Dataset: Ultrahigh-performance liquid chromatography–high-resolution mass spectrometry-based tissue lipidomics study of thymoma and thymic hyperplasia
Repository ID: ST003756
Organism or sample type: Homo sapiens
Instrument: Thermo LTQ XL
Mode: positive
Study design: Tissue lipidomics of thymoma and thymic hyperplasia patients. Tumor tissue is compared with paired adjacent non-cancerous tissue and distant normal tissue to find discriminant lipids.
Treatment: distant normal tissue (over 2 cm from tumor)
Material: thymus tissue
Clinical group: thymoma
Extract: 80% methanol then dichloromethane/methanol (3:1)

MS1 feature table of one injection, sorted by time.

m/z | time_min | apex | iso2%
294.981 | 5.57 | 4.8e3 | -
677.556 | 5.57 | 3.8e3 | -
198.722 | 5.57 | 3.7e3 | -
146.165 | 5.59 | 8.5e3 | -
832.581 | 5.59 | 6.5e3 | 25
476.407 | 5.59 | 4.2e3 | -
316.963 | 5.59 | 2.9e3 | -
965.427 | 5.59 | 2.4e3 | -
721.643 | 5.59 | 2.4e3 | -
172.133 | 5.61 | 7.3e3 | -
129.101 | 5.61 | 2.4e3 | -
228.195 | 5.62 | 4.6e3 | -
139.050 | 5.62 | 4.5e3 | -
654.563 | 5.62 | 3.8e3 | -
682.360 | 5.62 | 3.2e3 | -
738.504 | 5.62 | 2.9e3 | -
284.206 | 5.62 | 2.8e3 | -
1195.819 | 5.62 | 2.5e3 | -
172.152 | 5.62 | 2.5e3 | -
759.559 | 5.62 | 2.4e3 | -
780.551 | 5.64 | 2.4e4 | 14
772.565 | 5.64 | 2.6e3 | -
352.247 | 5.64 | 2.5e3 | -
703.573 | 5.64 | 2.5e3 | -
386.376 | 5.66 | 5.7e3 | -
904.588 | 5.66 | 4.6e3 | -
784.544 | 5.66 | 3.2e3 | -
198.718 | 5.66 | 2.6e3 | -
680.580 | 5.68 | 3.1e3 | -
836.562 | 5.70 | 5.2e3 | -
842.586 | 5.70 | 3.8e3 | -
191.085 | 5.70 | 3.5e3 | -
876.557 | 5.72 | 3.4e4 | 14
544.455 | 5.72 | 1.9e4 | -
173.201 | 5.72 | 3.0e3 | -
600.589 | 5.72 | 2.8e3 | -
273.253 | 5.72 | 2.5e3 | -
721.582 | 5.74 | 4.7e3 | -
198.725 | 5.74 | 4.3e3 | -
466.532 | 5.74 | 3.0e3 | -
580.189 | 5.75 | 2.5e3 | -
902.572 | 5.77 | 1.3e4 | -
272.222 | 5.77 | 3.1e3 | -
556.563 | 5.79 | 6.7e3 | -
764.519 | 5.87 | 5.0e3 | -
540.711 | 5.87 | 2.7e3 | -
540.482 | 5.89 | 9.6e3 | -
540.407 | 5.89 | 3.4e3 | -
794.888 | 5.89 | 3.0e3 | -
540.561 | 5.90 | 2.1e4 | 17
540.470 | 5.90 | 7.3e3 | -
640.565 | 5.90 | 3.1e3 | -
617.907 | 5.90 | 2.5e3 | -
541.517 | 5.92 | 1.4e4 | -
541.997 | 5.92 | 2.7e3 | -
541.549 | 5.94 | 2.3e4 | -
135.135 | 5.94 | 7.5e3 | -
429.098 | 5.94 | 3.4e3 | -
135.386 | 5.94 | 3.2e3 | -
768.551 | 5.94 | 2.9e3 | -
965.467 | 5.94 | 2.6e3 | -
124.039 | 5.94 | 2.6e3 | -
135.260 | 5.94 | 2.4e3 | -
566.548 | 5.96 | 9.2e3 | -
196.851 | 5.96 | 8.4e3 | -
198.725 | 5.96 | 5.5e3 | -
794.907 | 5.96 | 4.1e3 | -
584.539 | 5.96 | 2.5e3 | -
852.557 | 5.96 | 2.4e3 | -
540.503 | 5.97 | 1.2e4 | -
540.579 | 5.97 | 8.1e3 | -
429.104 | 5.97 | 3.1e3 | -
540.647 | 5.97 | 3.1e3 | -
965.479 | 5.97 | 2.6e3 | -
544.546 | 5.97 | 2.4e3 | -
198.729 | 5.99 | 5.0e3 | -
273.493 | 6.03 | 4.7e3 | -
536.118 | 6.06 | 4.8e3 | -
537.145 | 6.08 | 8.0e3 | -
682.360 | 6.08 | 2.5e3 | -
537.179 | 6.10 | 1.6e4 | -
878.571 | 6.10 | 4.6e3 | -
134.043 | 6.10 | 3.5e3 | -
537.120 | 6.10 | 2.4e3 | -
564.194 | 6.12 | 4.9e4 | 14
540.158 | 6.12 | 4.1e4 | -
719.566 | 6.12 | 8.7e3 | -
541.154 | 6.12 | 4.7e3 | -
580.574 | 6.12 | 2.5e3 | -
196.853 | 6.13 | 7.2e3 | -
536.222 | 6.13 | 2.7e3 | -
328.357 | 6.13 | 2.6e3 | -
283.299 | 6.15 | 2.1e4 | -
241.252 | 6.15 | 2.0e4 | -
536.188 | 6.15 | 9.1e3 | 38
494.491 | 6.15 | 3.5e3 | -
541.161 | 6.17 | 3.7e3 | -
128.070 | 6.17 | 3.3e3 | -
175.163 | 6.21 | 4.5e3 | -
631.493 | 6.21 | 2.5e3 | -
772.287 | 6.21 | 2.4e3 | -
266.284 | 6.22 | 4.3e3 | -
744.256 | 6.22 | 3.1e3 | -
660.637 | 6.24 | 1.3e4 | -
744.550 | 6.26 | 1.2e4 | -
740.519 | 6.26 | 7.9e3 | -
470.418 | 6.26 | 4.7e3 | -
198.736 | 6.26 | 3.1e3 | -
760.508 | 6.26 | 2.5e3 | -
1194.814 | 6.28 | 1.9e4 | 35
437.344 | 6.28 | 1.2e4 | -
325.219 | 6.28 | 4.1e3 | -
523.599 | 6.28 | 3.6e3 | -
686.554 | 6.30 | 3.5e3 | -
789.230 | 6.30 | 3.2e3 | -
634.622 | 6.30 | 2.7e3 | -
760.197 | 6.32 | 8.8e3 | 49
196.853 | 6.32 | 5.1e3 | -
130.122 | 6.32 | 2.8e3 | -
1024.674 | 6.34 | 6.6e3 | 23
556.527 | 6.34 | 5.1e3 | -
576.548 | 6.36 | 9.3e3 | -
788.230 | 6.36 | 2.4e3 | -
324.216 | 6.37 | 3.3e4 | -
582.506 | 6.37 | 9.7e3 | -
196.856 | 6.37 | 4.9e3 | -
416.371 | 6.37 | 3.1e3 | -
429.114 | 6.37 | 2.4e3 | -
770.566 | 6.39 | 3.3e3 | -
554.475 | 6.39 | 2.6e3 | -
832.581 | 6.41 | 8.9e3 | 19
858.597 | 6.43 | 2.5e3 | -
632.606 | 6.45 | 3.8e3 | -
260.222 | 6.45 | 2.5e3 | -
544.454 | 6.47 | 1.9e4 | -
661.641 | 6.47 | 6.4e3 | -
158.165 | 6.47 | 2.6e3 | -
144.065 | 6.49 | 2.5e3 | -
792.587 | 6.49 | 2.4e3 | -
510.485 | 6.51 | 8.1e3 | -
590.595 | 6.51 | 4.2e3 | -
555.543 | 6.51 | 3.2e3 | -
538.172 | 6.53 | 3.7e3 | -
704.547 | 6.57 | 6.6e3 | -
703.638 | 6.57 | 4.4e3 | -
841.523 | 6.58 | 4.2e3 | -
703.458 | 6.58 | 3.5e3 | -
794.907 | 6.58 | 2.5e3 | -
608.522 | 6.60 | 4.9e3 | -
704.622 | 6.60 | 4.0e3 | -
704.530 | 6.60 | 2.7e3 | -
175.896 | 6.62 | 4.8e3 | -
907.513 | 6.62 | 4.7e3 | -
715.551 | 6.62 | 4.3e3 | -
704.644 | 6.62 | 2.4e3 | -
725.553 | 6.64 | 1.5e4 | -
184.073 | 6.64 | 2.8e3 | -
773.536 | 6.66 | 3.2e4 | 8
703.607 | 6.66 | 1.6e4 | 7
703.535 | 6.66 | 1.3e4 | -
703.671 | 6.66 | 4.5e3 | -
703.435 | 6.66 | 3.3e3 | -
132.101 | 6.68 | 5.9e4 | -
703.521 | 6.68 | 9.4e3 | -
703.621 | 6.68 | 9.3e3 | -
198.733 | 6.68 | 3.7e3 | -
703.707 | 6.68 | 2.6e3 | -
794.918 | 6.68 | 2.6e3 | -
703.547 | 6.69 | 1.8e4 | 10
612.590 | 6.69 | 9.5e3 | 32
862.621 | 6.69 | 8.9e3 | -
580.491 | 6.69 | 3.0e3 | -
536.502 | 6.73 | 4.3e4 | 5
764.520 | 6.73 | 2.5e4 | 8
581.559 | 6.75 | 1.6e4 | -
700.232 | 6.75 | 5.0e3 | 37
863.624 | 6.75 | 4.4e3 | -
161.071 | 6.75 | 2.7e3 | -
728.262 | 6.77 | 4.6e3 | -
898.534 | 6.79 | 3.6e3 | -
782.663 | 6.79 | 2.8e3 | -
273.253 | 6.79 | 2.6e3 | -
729.589 | 6.81 | 3.7e4 | 9
783.525 | 6.81 | 2.5e3 | -
790.534 | 6.82 | 8.6e3 | -
198.724 | 6.82 | 3.9e3 | -
195.645 | 6.82 | 3.0e3 | -
768.587 | 6.82 | 2.5e3 | -
804.548 | 6.84 | 4.7e3 | -
658.622 | 6.84 | 4.1e3 | -
592.564 | 6.84 | 3.5e3 | -
429.145 | 6.84 | 2.4e3 | -
554.548 | 6.86 | 1.3e4 | -
782.544 | 6.86 | 1.1e4 | -
782.635 | 6.86 | 4.4e3 | -
703.548 | 6.86 | 3.3e3 | -
113.108 | 6.86 | 2.4e3 | -
782.491 | 6.88 | 2.4e3 | -
227.164 | 6.88 | 2.4e3 | -
198.732 | 6.92 | 2.7e3 | -
661.525 | 6.93 | 2.9e3 | -
151.061 | 6.93 | 2.7e3 | -
924.266 | 6.95 | 6.7e3 | 71
952.297 | 6.95 | 6.5e3 | 58
150.112 | 6.97 | 5.8e3 | -
684.553 | 6.97 | 4.3e3 | -
494.563 | 7.01 | 5.2e3 | -
130.122 | 7.01 | 3.0e3 | -
634.538 | 7.08 | 1.2e4 | -
606.507 | 7.08 | 7.2e3 | -
102.129 | 7.08 | 2.6e3 | -
794.903 | 7.10 | 3.3e3 | -
1009.518 | 7.10 | 3.0e3 | -
682.361 | 7.12 | 4.0e3 | -
758.217 | 7.12 | 3.0e3 | -
758.269 | 7.12 | 2.7e3 | -
758.604 | 7.14 | 5.4e4 | 19
834.598 | 7.14 | 3.7e4 | 14
874.535 | 7.14 | 2.1e4 | -
758.369 | 7.14 | 5.4e3 | -
758.385 | 7.14 | 3.9e3 | -
769.556 | 7.14 | 3.4e3 | -
758.234 | 7.14 | 2.7e3 | -
780.548 | 7.16 | 3.0e4 | -
759.519 | 7.16 | 9.4e3 | -
759.503 | 7.16 | 8.1e3 | -
846.540 | 7.16 | 6.5e3 | -
796.522 | 7.16 | 4.3e3 | -
758.290 | 7.16 | 4.2e3 | -
758.331 | 7.16 | 3.9e3 | -
189.770 | 7.16 | 3.9e3 | -
793.545 | 7.16 | 3.2e3 | -
962.511 | 7.16 | 2.7e3 | -
758.915 | 7.16 | 2.6e3 | -
876.542 | 7.16 | 2.4e3 | -
759.598 | 7.17 | 3.6e4 | -
189.645 | 7.17 | 1.1e4 | -
759.641 | 7.17 | 8.2e3 | -
942.523 | 7.17 | 5.7e3 | -
189.895 | 7.17 | 4.9e3 | -
1008.515 | 7.17 | 4.6e3 | -
937.604 | 7.17 | 3.8e3 | -
758.812 | 7.17 | 3.6e3 | -
758.275 | 7.17 | 3.4e3 | -
758.819 | 7.17 | 3.2e3 | -
596.167 | 7.17 | 3.1e3 | -
758.891 | 7.17 | 3.1e3 | -
761.001 | 7.17 | 3.1e3 | -
174.127 | 7.17 | 2.9e3 | -
757.571 | 7.17 | 2.5e3 | -
564.533 | 7.19 | 8.3e3 | -
758.780 | 7.19 | 5.9e3 | -
198.726 | 7.19 | 5.2e3 | -
429.162 | 7.19 | 3.8e3 | -
914.528 | 7.19 | 3.8e3 | -
758.247 | 7.19 | 3.4e3 | -
119.089 | 7.19 | 3.2e3 | -
133.105 | 7.19 | 3.1e3 | -
758.218 | 7.19 | 3.1e3 | -
758.259 | 7.19 | 3.0e3 | -
888.589 | 7.19 | 2.9e3 | -
777.537 | 7.19 | 2.7e3 | -
196.855 | 7.21 | 9.0e3 | -
875.538 | 7.21 | 8.7e3 | -
758.481 | 7.21 | 7.6e3 | -
836.539 | 7.21 | 6.3e3 | -
758.377 | 7.21 | 4.7e3 | -
758.347 | 7.21 | 4.1e3 | -
758.361 | 7.21 | 4.1e3 | -
965.612 | 7.21 | 4.1e3 | -
758.828 | 7.21 | 3.1e3 | -
759.704 | 7.21 | 2.9e3 | -
758.497 | 7.22 | 1.5e4 | -
781.551 | 7.22 | 1.0e4 | -
198.720 | 7.22 | 2.7e3 | -
758.834 | 7.22 | 2.5e3 | -
700.570 | 7.24 | 1.7e4 | -
759.658 | 7.24 | 4.8e3 | -
759.689 | 7.24 | 3.4e3 | -
758.448 | 7.26 | 5.6e3 | -
784.641 | 7.26 | 4.7e3 | -
900.549 | 7.26 | 4.6e3 | -
196.148 | 7.26 | 3.2e3 | -
690.505 | 7.27 | 5.6e3 | -
785.543 | 7.27 | 3.6e3 | -
745.629 | 7.27 | 3.5e3 | -
872.556 | 7.27 | 2.6e3 | -
522.595 | 7.29 | 9.6e3 | -
196.855 | 7.29 | 8.2e3 | -
806.563 | 7.31 | 6.5e3 | -
144.065 | 7.31 | 2.5e3 | -
784.548 | 7.33 | 1.3e4 | -
784.558 | 7.33 | 1.1e4 | -
784.620 | 7.33 | 1.0e4 | -
785.623 | 7.33 | 5.4e3 | -
198.727 | 7.33 | 5.0e3 | -
784.658 | 7.33 | 4.4e3 | -
784.520 | 7.33 | 4.4e3 | -
198.722 | 7.34 | 3.4e3 | -
432.236 | 7.34 | 2.4e3 | -
792.586 | 7.36 | 3.6e3 | -
758.592 | 7.38 | 1.7e4 | -
518.454 | 7.38 | 3.3e3 | -
540.533 | 7.40 | 7.8e3 | -
228.195 | 7.40 | 2.5e3 | -
854.571 | 7.42 | 3.6e3 | -
284.206 | 7.42 | 2.7e3 | -
775.550 | 7.42 | 2.4e3 | -
818.601 | 7.43 | 3.7e3 | -
807.568 | 7.43 | 3.1e3 | -
705.561 | 7.43 | 2.5e3 | -
572.486 | 7.45 | 1.3e4 | -
196.857 | 7.45 | 5.9e3 | -
685.556 | 7.45 | 2.5e3 | -
684.553 | 7.47 | 3.2e3 | -
146.173 | 7.47 | 3.1e3 | -
798.598 | 7.49 | 1.3e4 | 14
218.211 | 7.51 | 3.6e3 | -
100.512 | 7.53 | 1.5e4 | -
932.619 | 7.53 | 1.5e4 | 16
524.501 | 7.53 | 7.4e3 | -
100.623 | 7.53 | 5.8e3 | -
909.543 | 7.53 | 4.2e3 | -
272.937 | 7.53 | 3.4e3 | -
569.559 | 7.55 | 3.2e3 | -
824.612 | 7.55 | 2.9e3 | -
133.105 | 7.55 | 2.9e3 | -
957.524 | 7.56 | 3.8e3 | -
573.489 | 7.58 | 4.0e3 | -
429.179 | 7.58 | 2.6e3 | -
494.563 | 7.60 | 5.9e3 | -
792.550 | 7.64 | 5.7e3 | -
196.853 | 7.64 | 5.4e3 | -
272.222 | 7.64 | 2.7e3 | -
600.517 | 7.66 | 3.9e3 | -
738.501 | 7.66 | 2.9e3 | -
717.589 | 7.70 | 5.2e4 | 8
762.524 | 7.70 | 6.9e3 | -
638.606 | 7.70 | 4.1e3 | -
431.382 | 7.70 | 2.9e3 | -
461.271 | 7.73 | 3.2e3 | -
160.133 | 7.73 | 2.7e3 | -
325.219 | 7.75 | 3.9e3 | -
218.060 | 7.75 | 3.0e3 | -
710.570 | 7.77 | 2.6e4 | 9
763.528 | 7.77 | 3.1e3 | -
682.538 | 7.79 | 9.8e3 | -
746.567 | 7.81 | 3.0e4 | 8
812.540 | 7.81 | 9.8e3 | -
198.723 | 7.81 | 3.8e3 | -
692.556 | 7.83 | 3.2e3 | -
796.582 | 7.85 | 1.7e4 | -
880.587 | 7.85 | 1.0e4 | -
517.427 | 7.85 | 3.0e3 | -
838.556 | 7.88 | 3.6e3 | -
774.598 | 7.90 | 3.5e4 | 10
610.209 | 7.90 | 1.7e4 | 57
768.571 | 7.90 | 4.3e3 | -
881.591 | 7.90 | 3.9e3 | -
611.139 | 7.90 | 3.7e3 | -
610.158 | 7.92 | 1.7e4 | 43
611.158 | 7.92 | 8.4e3 | -
569.546 | 7.92 | 4.8e3 | -
568.526 | 7.92 | 4.6e3 | -
610.251 | 7.92 | 3.6e3 | -
611.202 | 7.94 | 1.3e4 | 29
196.854 | 7.94 | 7.6e3 | -
569.586 | 7.94 | 6.5e3 | -
611.224 | 7.94 | 4.2e3 | -
152.548 | 7.94 | 3.9e3 | -
152.798 | 7.94 | 2.6e3 | -
634.538 | 7.96 | 4.6e3 | -
142.143 | 7.96 | 3.0e3 | -
800.613 | 7.97 | 7.0e3 | -
614.192 | 7.97 | 4.7e3 | -
834.215 | 7.97 | 2.5e3 | -
641.211 | 7.99 | 8.4e3 | -
610.147 | 7.99 | 6.1e3 | 54
429.186 | 7.99 | 3.3e3 | -
616.169 | 7.99 | 2.8e3 | -
906.255 | 7.99 | 2.8e3 | -
145.169 | 8.01 | 6.3e4 | -
196.854 | 8.01 | 7.6e3 | -
240.180 | 8.01 | 6.5e3 | -
610.225 | 8.01 | 5.6e3 | -
568.534 | 8.01 | 5.1e3 | -
568.504 | 8.01 | 3.9e3 | -
102.130 | 8.01 | 2.4e3 | -
198.721 | 8.03 | 4.9e3 | -
632.522 | 8.03 | 4.6e3 | -
568.545 | 8.04 | 9.2e3 | -
718.572 | 8.04 | 4.9e3 | -
502.291 | 8.06 | 9.2e3 | -
572.254 | 8.06 | 2.5e3 | -
129.101 | 8.06 | 2.4e3 | -
756.552 | 8.08 | 6.1e4 | -
464.371 | 8.08 | 3.4e3 | -
782.567 | 8.10 | 2.5e4 | -
742.571 | 8.10 | 5.1e3 | -
143.081 | 8.12 | 2.4e3 | -
